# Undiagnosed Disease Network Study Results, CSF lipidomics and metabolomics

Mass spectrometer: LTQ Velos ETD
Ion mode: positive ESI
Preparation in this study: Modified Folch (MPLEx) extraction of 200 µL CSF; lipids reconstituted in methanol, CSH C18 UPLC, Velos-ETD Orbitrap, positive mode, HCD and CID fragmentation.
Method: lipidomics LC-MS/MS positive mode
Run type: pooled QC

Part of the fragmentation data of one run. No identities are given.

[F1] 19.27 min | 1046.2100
[995.1462,1.000];
[1011.0888,0.525];
[907.0563,0.060];
[993.7822,0.042];
[1009.7425,0.041]

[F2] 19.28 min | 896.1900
[861.1346,1.000];
[879.2346,0.595];
[847.1844,0.310];
[863.2789,0.143];
[878.6163,0.143];
[759.0919,0.047];
[846.4305,0.044];
[862.4664,0.036]

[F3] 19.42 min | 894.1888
[877.0263,1.000];
[787.1156,0.371];
[771.1508,0.120];
[859.1016,0.102];
[808.5957,0.080];
[877.8162,0.080];
[875.7319,0.077];
[845.2496,0.052];
[837.4753,0.049];
[838.5703,0.037]

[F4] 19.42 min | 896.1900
[879.1324,1.000];
[789.1434,0.322];
[878.0819,0.219];
[773.2607,0.078];
[861.2365,0.077];
[847.1401,0.065];
[880.1252,0.047];
[863.0461,0.044];
[772.5104,0.036];
[788.0275,0.035]

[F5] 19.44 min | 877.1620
[859.8293,1.000];
[859.1084,0.426];
[792.6539,0.322];
[771.0543,0.320];
[860.7325,0.316];
[509.2390,0.299];
[819.6668,0.274];
[794.6517,0.245];
[787.0812,0.238];
[841.5752,0.238];
[806.8107,0.182];
[817.5967,0.181];
[845.2346,0.178];
[451.3021,0.170];
[840.6913,0.139];
[816.7438,0.138];
[795.7106,0.137];
[818.6747,0.127];
[789.5996,0.118];
[609.4799,0.116];
[733.3914,0.112];
[791.9088,0.107]

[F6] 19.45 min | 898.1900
[881.0891,1.000];
[881.8538,0.205];
[791.1445,0.200];
[840.7253,0.181];
[880.0405,0.133];
[789.3397,0.088];
[862.5804,0.088];
[775.1949,0.075];
[863.4564,0.069];
[865.2026,0.069];
[837.6723,0.063];
[838.5925,0.061];
[790.1190,0.061];
[849.1287,0.040];
[839.8251,0.040];
[853.0374,0.035];
[796.9917,0.031]

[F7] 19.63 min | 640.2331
[237.0468,1.000];
[371.0229,0.165];
[311.0483,0.159];
[623.5222,0.113];
[385.0588,0.064];
[459.1678,0.042];
[519.1335,0.032]

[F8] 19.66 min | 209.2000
[191.0648,1.000];
[149.0316,0.748];
[182.2064,0.538];
[167.0899,0.401];
[139.1420,0.398];
[152.1877,0.246];
[100.1084,0.184];
[192.1831,0.154];
[153.1826,0.117];
[151.1822,0.076];
[165.0951,0.042];
[189.9081,0.038];
[123.1078,0.032];
[124.0922,0.031]

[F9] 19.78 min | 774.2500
[184.0740,1.000];
[731.4923,0.380];
[730.4924,0.205];
[185.0772,0.162];
[632.5128,0.138];
[633.5112,0.115];
[164.0083,0.110];
[650.5224,0.089];
[611.5242,0.080];
[715.5129,0.070];
[535.8051,0.059];
[585.5205,0.059];
[375.8153,0.057];
[186.0774,0.054];
[531.8167,0.052];
[249.0384,0.051];
[322.8546,0.049];
[411.4879,0.049];
[311.2370,0.045];
[130.0510,0.044];
[101.9699,0.043];
[643.5640,0.042]

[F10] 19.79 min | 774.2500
[184.0387,1.000];
[445.0899,0.661];
[730.4786,0.600];
[371.0301,0.537];
[355.0684,0.349];
[390.2523,0.322];
[731.4999,0.237];
[185.0582,0.203];
[429.0376,0.190];
[756.5739,0.178];
[519.1472,0.177];
[297.0906,0.153];
[632.5496,0.144];
[280.9897,0.143];
[649.4796,0.135];
[385.2415,0.121];
[715.6276,0.118];
[650.5035,0.117];
[757.5343,0.075];
[341.0076,0.058];
[266.9565,0.054];
[503.1917,0.051]

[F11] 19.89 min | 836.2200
[184.0740,1.000];
[652.5269,0.045]

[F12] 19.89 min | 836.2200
[819.0649,1.000];
[776.6938,0.270];
[184.0625,0.226];
[777.6624,0.155];
[787.1678,0.114];
[817.7319,0.102];
[803.1752,0.099];
[775.6525,0.095];
[729.1259,0.076];
[699.1077,0.075];
[713.2981,0.066];
[745.1059,0.062];
[801.3627,0.061];
[651.5745,0.053];
[506.1308,0.049];
[748.4288,0.048];
[283.2528,0.032];
[754.4965,0.032];
[655.7958,0.031]

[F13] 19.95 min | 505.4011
[496.8969,1.000];
[497.5046,0.661];
[487.3857,0.464];
[488.3561,0.276];
[283.0451,0.143];
[446.8786,0.141];
[444.7810,0.128];
[282.0704,0.121];
[281.0613,0.100];
[417.2049,0.099];
[491.9636,0.083];
[421.1865,0.071];
[447.6716,0.070];
[443.4384,0.068];
[461.1707,0.068];
[373.2327,0.068];
[428.8344,0.063];
[385.1768,0.062];
[489.2949,0.062];
[301.1411,0.061];
[343.2340,0.053];
[348.9702,0.051]

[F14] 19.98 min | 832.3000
[649.5186,1.000];
[773.5123,0.396];
[146.9824,0.363];
[627.5372,0.210];
[478.3305,0.154];
[772.5192,0.123];
[551.5053,0.093];
[576.2980,0.086];
[713.4445,0.034]

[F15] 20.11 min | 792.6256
[184.0740,1.000];
[104.1072,0.259];
[262.2543,0.188];
[478.3306,0.122];
[774.5816,0.061];
[733.5203,0.048];
[146.9822,0.043]

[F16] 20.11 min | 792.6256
[774.6212,1.000];
[733.5200,0.594];
[478.3226,0.330];
[651.5847,0.297];
[612.6302,0.254];
[734.6046,0.217];
[184.0116,0.183];
[664.2439,0.132];
[262.2057,0.109];
[630.7178,0.103];
[775.6690,0.090];
[762.5966,0.076];
[504.2940,0.070];
[756.6592,0.068];
[753.6644,0.064];
[763.2281,0.038];
[783.6315,0.037];
[505.4163,0.035];
[665.0383,0.032]

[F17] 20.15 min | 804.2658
[755.2482,1.000];
[237.0749,0.178];
[754.5980,0.150]

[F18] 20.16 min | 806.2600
[237.0802,1.000];
[239.0767,0.280];
[238.0808,0.266];
[311.0995,0.062];
[313.0959,0.031]

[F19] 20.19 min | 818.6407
[760.5952,1.000];
[801.6190,0.109];
[504.3104,0.081];
[478.3802,0.074];
[759.6028,0.050];
[783.6744,0.045];
[782.6439,0.043];
[800.6552,0.034];
[479.3958,0.033];
[731.0065,0.032];
[758.5914,0.032]

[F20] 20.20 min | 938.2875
[355.0709,1.000];
[237.0801,0.636];
[341.0185,0.508];
[281.0521,0.340];
[285.0108,0.300];
[359.0294,0.292];
[299.0627,0.221];
[266.9997,0.188];
[149.0454,0.146];
[429.0902,0.115];
[225.0439,0.109];
[223.0645,0.098];
[221.0849,0.082];
[147.0665,0.047];
[207.0338,0.044];
[371.1000,0.034]

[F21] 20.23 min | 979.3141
[782.7001,1.000];
[783.7039,0.389];
[944.2787,0.385];
[891.0964,0.261];
[858.3766,0.138];
[962.1445,0.128];
[792.6849,0.125];
[623.5676,0.110];
[798.5192,0.109];
[805.2468,0.108];
[902.8339,0.094];
[772.3159,0.094];
[762.6082,0.093];
[531.2512,0.093];
[961.3630,0.088];
[968.2166,0.087];
[780.2700,0.087];
[809.9272,0.086];
[962.7568,0.082];
[864.6480,0.076];
[843.3649,0.076];
[894.5872,0.075]

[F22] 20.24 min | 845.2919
[760.5710,1.000];
[504.3735,0.752];
[784.6387,0.652];
[774.6614,0.625];
[478.3997,0.571];
[785.6063,0.444];
[505.4290,0.410];
[815.1840,0.240];
[588.4010,0.220];
[506.3735,0.157];
[479.3278,0.146];
[589.3961,0.105];
[480.3848,0.097];
[786.5231,0.089];
[540.2315,0.083];
[587.7889,0.078];
[798.6154,0.074];
[788.5999,0.070];
[827.7660,0.068];
[799.6318,0.058];
[827.0431,0.055];
[743.3887,0.053]

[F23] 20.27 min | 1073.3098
[1039.2365,1.000];
[1038.2168,0.226];
[355.1229,0.221];
[498.3112,0.149];
[505.0943,0.142];
[357.2749,0.112];
[325.1426,0.103];
[520.2811,0.079];
[506.9793,0.063];
[801.2196,0.057];
[503.2590,0.055];
[341.0179,0.054];
[504.2551,0.051];
[478.4921,0.047];
[267.0943,0.044];
[1013.8354,0.042];
[371.1765,0.041];
[1056.7549,0.040];
[431.1749,0.039];
[327.0022,0.037];
[579.2855,0.036];
[886.4501,0.032]

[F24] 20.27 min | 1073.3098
[1038.3414,1.000];
[1037.6638,0.379];
[355.1864,0.311];
[502.9421,0.271];
[504.0344,0.228];
[1036.7271,0.183];
[577.2469,0.147];
[668.1226,0.139];
[1064.7410,0.126];
[429.0020,0.120];
[446.1611,0.099];
[281.1012,0.097];
[416.1021,0.087];
[496.1326,0.072];
[223.0918,0.064];
[582.8788,0.061];
[578.0153,0.053];
[356.0374,0.052];
[341.0403,0.051];
[300.0245,0.050];
[325.0697,0.046];
[370.9677,0.045]

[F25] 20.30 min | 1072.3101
[1037.3932,1.000];
[1036.7512,0.550];
[429.1049,0.439];
[503.1558,0.360];
[355.1508,0.322];
[371.0638,0.265];
[816.5901,0.195];
[445.1780,0.111];
[593.1837,0.104];
[651.3041,0.098];
[415.1362,0.095];
[963.3071,0.094];
[1034.8779,0.078];
[284.9232,0.070];
[815.3680,0.065];
[341.0701,0.059];
[280.9717,0.048];
[324.8414,0.043];
[577.5214,0.035]

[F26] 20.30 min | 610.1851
[355.0715,1.000];
[221.0854,0.381];
[285.0111,0.281];
[281.0526,0.249];
[400.9864,0.187];
[267.0003,0.180];
[149.0456,0.177];
[299.0631,0.147];
[415.0389,0.099];
[239.0961,0.093];
[147.0664,0.067];
[418.9973,0.049];
[344.9783,0.046];
[326.9675,0.044]

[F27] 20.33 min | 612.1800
[357.0690,1.000];
[355.0711,0.631];
[356.0719,0.356];
[221.0852,0.343];
[402.9837,0.207];
[149.0454,0.192];
[281.0523,0.188];
[283.0495,0.168];
[285.0109,0.167];
[223.0816,0.141];
[287.0079,0.135];
[267.0001,0.128];
[417.0360,0.125];
[222.0858,0.106];
[299.0624,0.103];
[268.9973,0.093];
[301.0601,0.090];
[239.0960,0.090];
[286.0110,0.077];
[282.0525,0.073];
[147.0665,0.062];
[400.9849,0.059]

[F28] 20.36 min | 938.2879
[355.0715,1.000];
[237.0802,0.749];
[341.0182,0.591];
[285.0112,0.489];
[281.0529,0.442];
[359.0302,0.364];
[149.0452,0.255];
[299.0605,0.230];
[266.9992,0.220];
[223.0647,0.165];
[221.0850,0.161];
[225.0429,0.144];
[429.0942,0.108];
[147.0661,0.088];
[656.8325,0.083];
[791.0937,0.074];
[673.5155,0.072];
[413.4518,0.071];
[308.7847,0.065];
[311.1041,0.065];
[367.7222,0.063];
[503.9089,0.063]

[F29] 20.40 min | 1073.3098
[1039.3317,1.000];
[498.2603,0.394];
[357.0974,0.353];
[782.7379,0.333];
[989.6451,0.293];
[971.9001,0.283];
[356.1058,0.222];
[754.7417,0.209];
[1014.5222,0.167];
[504.1470,0.163];
[918.5605,0.148];
[1037.8512,0.136];
[1022.3043,0.124];
[986.2968,0.104];
[503.0526,0.102];
[576.5405,0.074];
[328.3107,0.072];
[784.6671,0.055];
[355.1310,0.052];
[505.0991,0.049];
[849.1355,0.047];
[429.2413,0.046]

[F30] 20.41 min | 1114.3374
[782.7369,1.000];
[723.5336,0.121];
[1057.8419,0.067];
[599.5299,0.063];
[783.6058,0.031]

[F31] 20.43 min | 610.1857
[355.0710,1.000];
[221.0851,0.329];
[281.0522,0.218];
[285.0107,0.199];
[400.9858,0.156];
[149.0453,0.142];
[266.9999,0.125];
[299.0627,0.121];
[415.0383,0.106];
[239.0960,0.088];
[147.0662,0.050];
[418.9967,0.043];
[344.9780,0.031]

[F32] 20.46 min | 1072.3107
[832.7872,1.000];
[990.8014,0.472];
[1037.0851,0.271];
[808.7192,0.266];
[1030.2534,0.263];
[1054.8494,0.224];
[930.6039,0.199];
[993.5486,0.123];
[1028.6780,0.122];
[806.7126,0.110];
[917.6903,0.099];
[1013.8375,0.089];
[737.5605,0.084];
[1054.0708,0.079];
[780.5939,0.076];
[636.5022,0.075];
[584.5156,0.072];
[1040.9305,0.072];
[438.4368,0.072];
[910.7812,0.071];
[668.2015,0.069];
[886.1284,0.069]

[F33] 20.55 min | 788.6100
[184.0096,1.000];
[185.0076,0.240];
[186.0196,0.089];
[771.5441,0.048]

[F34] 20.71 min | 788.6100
[184.0742,1.000];
[185.0777,0.246];
[186.0785,0.104];
[125.0005,0.041]

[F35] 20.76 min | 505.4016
[447.2877,1.000];
[133.0854,0.378];
[410.3537,0.285];
[461.0704,0.272];
[371.7320,0.252];
[292.1403,0.249]

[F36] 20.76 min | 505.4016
[496.7599,1.000];
[447.1184,0.711];
[497.3758,0.573];
[487.3300,0.527];
[488.3264,0.296];
[449.3609,0.133];
[469.3516,0.123];
[445.3177,0.113];
[470.3114,0.095];
[491.8550,0.076];
[475.2591,0.069];
[448.1160,0.067];
[420.9606,0.054];
[317.1919,0.052];
[431.4774,0.049];
[429.2935,0.049];
[392.8297,0.048];
[320.1530,0.045];
[347.3317,0.044];
[499.6570,0.042];
[414.4510,0.041];
[417.3405,0.039]

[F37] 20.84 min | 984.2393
[146.9824,1.000];
[625.5255,0.702];
[502.3225,0.475];
[626.5261,0.405];
[749.5096,0.370];
[768.7188,0.367];
[550.1365,0.340];
[651.5091,0.325];
[346.1500,0.323];
[569.6921,0.323];
[732.7146,0.323];
[287.8426,0.306];
[327.8834,0.306];
[322.2548,0.301];
[265.7215,0.299];
[435.0490,0.299];
[431.2313,0.291];
[762.4570,0.282];
[165.0474,0.275];
[976.0064,0.275];
[381.2234,0.273];
[976.1231,0.270]

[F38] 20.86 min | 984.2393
[949.2754,1.000];
[877.1893,0.437];
[933.1998,0.233];
[948.0114,0.151];
[787.1156,0.135];
[808.6974,0.119];
[861.2190,0.104];
[876.4204,0.099];
[926.5679,0.095];
[966.6868,0.095];
[834.7156,0.091];
[965.6765,0.091];
[883.5022,0.087];
[845.2115,0.074];
[771.1555,0.073];
[798.7055,0.070];
[898.8684,0.069];
[859.1532,0.068];
[924.6422,0.065];
[899.5640,0.061];
[932.3940,0.056];
[939.6215,0.055]

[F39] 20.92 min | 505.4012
[109.1019,1.000];
[226.0965,0.975];
[285.7889,0.943];
[161.0707,0.906];
[493.6586,0.887];
[190.0175,0.842];
[343.7433,0.777];
[343.7282,0.765]

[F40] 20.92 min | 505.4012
[497.0287,1.000];
[487.3505,0.318];
[488.2329,0.288];
[445.1846,0.243];
[446.2012,0.143];
[447.2538,0.125];
[449.3176,0.120];
[469.5133,0.077];
[492.0475,0.063];
[443.0787,0.056];
[421.1445,0.055];
[463.5490,0.054];
[405.1375,0.053];
[345.2158,0.050];
[417.2657,0.046];
[461.1666,0.044];
[336.2590,0.042];
[282.9749,0.038];
[343.1012,0.035];
[462.4563,0.034];
[443.9383,0.034];
[265.1902,0.033]

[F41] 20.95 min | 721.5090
[663.6142,1.000];
[661.6494,0.827];
[703.7904,0.705];
[636.3420,0.693];
[597.5258,0.654];
[184.1018,0.458];
[621.5668,0.365];
[387.2483,0.363];
[669.8758,0.360];
[549.3427,0.329];
[665.3654,0.319];
[713.1791,0.309];
[704.5081,0.304];
[579.3585,0.296];
[666.2831,0.282];
[481.6541,0.280];
[679.4609,0.259];
[685.5716,0.258];
[368.9136,0.235];
[607.7905,0.229];
[462.3682,0.229];
[686.7098,0.228]

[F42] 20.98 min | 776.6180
[776.6102,1.000];
[522.3408,0.292];
[392.3042,0.250];
[744.6113,0.154];
[184.0347,0.107];
[758.5993,0.085];
[385.3117,0.080];
[759.6243,0.067];
[390.2509,0.066];
[652.5787,0.037];
[185.1629,0.035];
[691.4641,0.025];
[733.6483,0.019];
[716.3931,0.017];
[237.1458,0.016];
[720.6335,0.015];
[635.5762,0.013];
[387.3672,0.012];
[717.5262,0.012];
[663.4889,0.010];
[186.0840,0.010];
[740.5661,0.009]

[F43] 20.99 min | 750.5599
[184.0741,1.000];
[185.0774,0.191];
[186.0782,0.050]

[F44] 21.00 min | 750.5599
[750.5538,1.000];
[184.0874,0.937];
[185.0503,0.231];
[663.6216,0.221];
[625.5502,0.148];
[626.6418,0.094];
[732.5923,0.088];
[690.4505,0.051];
[733.6143,0.038];
[724.1353,0.032];
[714.6706,0.030];
[692.4877,0.028];
[484.7015,0.028]

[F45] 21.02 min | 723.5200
[664.4929,1.000];
[663.5272,0.614];
[706.5624,0.310];
[705.6046,0.302];
[599.5705,0.104];
[704.9656,0.068];
[607.4479,0.065];
[662.8854,0.061];
[608.4996,0.053];
[714.6414,0.034]

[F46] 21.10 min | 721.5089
[703.5557,1.000];
[327.2693,0.854];
[679.5287,0.852];
[661.7362,0.760];
[184.1192,0.715];
[685.7194,0.579];
[521.5222,0.547];
[435.4245,0.529];
[627.4283,0.491];
[185.2209,0.491];
[369.2089,0.472];
[674.4859,0.430];
[704.5225,0.408];
[691.5214,0.403];
[255.1906,0.360];
[493.2117,0.334];
[689.8553,0.316];
[705.7191,0.283];
[636.6396,0.276];
[545.6135,0.274];
[359.1472,0.274];
[283.3321,0.270]

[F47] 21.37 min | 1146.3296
[1112.1265,1.000];
[1110.7733,0.131];
[355.1803,0.098];
[430.1459,0.085];
[1096.1493,0.084];
[503.1478,0.077];
[577.0998,0.074];
[356.2040,0.065];
[429.2010,0.060];
[280.9970,0.054];
[372.0121,0.041];
[359.0291,0.035];
[1037.2169,0.034];
[445.1451,0.032];
[341.9343,0.031]

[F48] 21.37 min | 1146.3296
[1111.4523,1.000];
[1110.6565,0.618];
[429.0494,0.430];
[355.0884,0.310];
[503.0574,0.260];
[341.0108,0.140];
[445.1335,0.126];
[651.2353,0.106];
[741.2877,0.077];
[371.1361,0.071];
[1109.2123,0.069];
[1095.3586,0.056];
[577.0138,0.044];
[281.0983,0.039];
[1094.2941,0.038];
[519.2023,0.038];
[355.8162,0.034];
[1003.7916,0.034];
[324.9761,0.031]

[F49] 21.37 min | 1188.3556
[1107.6835,1.000];
[1104.4991,0.519];
[992.6115,0.435];
[1086.7274,0.346];
[1075.1033,0.284];
[1062.5958,0.266];
[1038.1400,0.238];
[800.7626,0.206];
[1130.7444,0.185];
[613.4216,0.179];
[769.6660,0.168];
[717.4502,0.155];
[1069.3274,0.150];
[1100.9357,0.116];
[1033.4116,0.103];
[822.7759,0.087]

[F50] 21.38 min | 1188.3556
[1102.6112,1.000];
[768.6356,0.570];
[1103.7958,0.471];
[1100.3362,0.281];
[729.7161,0.263];
[634.8500,0.202];
[1171.0540,0.145];
[820.9992,0.072]

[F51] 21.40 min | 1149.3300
[1114.2528,1.000];
[355.2145,0.302];
[280.8840,0.287];
[355.8800,0.199];
[430.0550,0.197];
[296.1643,0.172];
[1113.4784,0.162];
[429.0260,0.158];
[1064.8607,0.142];
[358.1118,0.132];
[446.2117,0.128];
[1112.5780,0.122];
[876.2460,0.112];
[503.0942,0.112];
[1098.4369,0.109];
[838.6818,0.108];
[1131.3820,0.104];
[504.4197,0.103];
[1097.7081,0.095];
[357.1647,0.094];
[1130.7737,0.084];
[1049.2084,0.073]

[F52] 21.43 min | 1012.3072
[355.0714,1.000];
[237.0803,0.780];
[341.0193,0.635];
[281.0523,0.477];
[285.0109,0.415];
[359.0302,0.412];
[299.0630,0.291];
[267.0002,0.264];
[149.0455,0.218];
[225.0439,0.153];
[223.0647,0.136];
[221.0853,0.120];
[429.0904,0.116];
[415.0379,0.082];
[207.0332,0.081];
[147.0665,0.062];
[239.0953,0.039];
[311.0994,0.037];
[324.9873,0.037];
[371.1001,0.034];
[344.9782,0.031]

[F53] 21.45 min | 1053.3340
[1035.8354,1.000];
[967.9329,0.948];
[965.0657,0.917];
[968.5479,0.637];
[993.1379,0.514];
[705.5830,0.490];
[967.0963,0.474];
[971.7202,0.453];
[1009.1160,0.440];
[1021.4670,0.384];
[903.1595,0.365];
[771.4229,0.357];
[913.5633,0.339];
[1004.0560,0.338];
[932.5492,0.336];
[1036.7048,0.324];
[947.5910,0.319];
[949.5693,0.314];
[768.5250,0.302];
[937.4784,0.291];
[785.4822,0.282];
[938.3980,0.250]

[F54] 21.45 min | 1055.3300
[967.0124,1.000];
[995.7655,0.476];
[997.7466,0.444];
[1037.8290,0.397];
[503.0988,0.218];
[1018.8896,0.184];
[921.5432,0.183];
[954.0264,0.175];
[729.2699,0.168];
[464.5211,0.167];
[814.5042,0.137];
[1036.4617,0.137];
[893.2167,0.134];
[469.4818,0.133];
[970.7273,0.122];
[781.5963,0.119];
[1017.5934,0.114];
[966.0720,0.109];
[895.4371,0.084];
[546.3715,0.036]

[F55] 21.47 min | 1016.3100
[357.0686,1.000];
[237.0803,0.873];
[343.0160,0.621];
[355.0721,0.554];
[356.0720,0.553];
[342.0198,0.394];
[341.0179,0.359];
[149.0446,0.346];
[239.0779,0.327];
[281.0513,0.319];
[238.0806,0.304];
[285.0102,0.293];
[282.0503,0.271];
[283.0502,0.265];
[299.0628,0.262];
[361.0280,0.252];
[287.0095,0.198];
[223.0663,0.193];
[266.9980,0.192];
[359.0312,0.185];
[221.0866,0.179];
[242.0118,0.143]

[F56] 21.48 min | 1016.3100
[967.1575,1.000];
[431.0879,0.291];
[981.2291,0.242];
[505.0540,0.233];
[966.0548,0.220];
[430.0922,0.183];
[506.0754,0.170];
[357.1050,0.152];
[429.0592,0.146];
[507.0579,0.143];
[504.1093,0.124];
[503.1487,0.123];
[432.0374,0.089];
[355.1178,0.087];
[373.0803,0.084];
[356.0041,0.078];
[433.1246,0.070];
[447.1817,0.062];
[281.1175,0.057];
[283.1058,0.050];
[343.0972,0.048];
[341.1153,0.043]

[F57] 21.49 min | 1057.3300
[1037.5839,1.000];
[907.7474,0.899];
[1052.3055,0.614];
[985.5410,0.541];
[969.2051,0.470];
[839.6841,0.336];
[395.1266,0.310];
[1039.7371,0.281];
[1027.6454,0.259];
[972.2238,0.255];
[834.1841,0.227];
[894.7197,0.223];
[868.2772,0.196];
[939.5497,0.183];
[895.6066,0.163];
[813.3625,0.156];
[914.7007,0.155];
[430.1727,0.149];
[564.7310,0.145];
[709.6868,0.131];
[505.4282,0.125];
[1040.8313,0.120]

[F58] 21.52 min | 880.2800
[237.0804,1.000];
[238.0810,0.258];
[239.0769,0.216];
[311.0993,0.056];
[163.0613,0.050];
[223.0649,0.036]

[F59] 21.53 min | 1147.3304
[1130.2278,1.000];
[799.8102,0.977];
[1060.9630,0.975];
[814.6417,0.880];
[1112.9310,0.816];
[1102.9696,0.811];
[786.5530,0.806];
[1113.5533,0.703];
[1117.5494,0.694];
[828.6213,0.688];
[818.7456,0.659];
[1103.8971,0.647];
[668.8925,0.561];
[355.1347,0.549];
[745.5750,0.519];
[357.2658,0.515];
[913.9971,0.513];
[822.5888,0.501];
[1074.8141,0.462];
[1063.9008,0.424];
[880.5600,0.387];
[519.2294,0.379]

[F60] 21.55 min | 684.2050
[341.0193,1.000];
[355.0716,0.613];
[359.0302,0.607];
[221.0854,0.422];
[429.0906,0.365];
[149.0456,0.246];
[225.0440,0.226];
[281.0525,0.183];
[400.9863,0.162];
[285.0110,0.157];
[239.0961,0.109];
[299.0630,0.109];
[207.0334,0.102];
[267.0002,0.098];
[147.0664,0.094];
[475.0057,0.070];
[223.0647,0.064];
[418.9968,0.044];
[295.1046,0.030];
[415.0389,0.030]
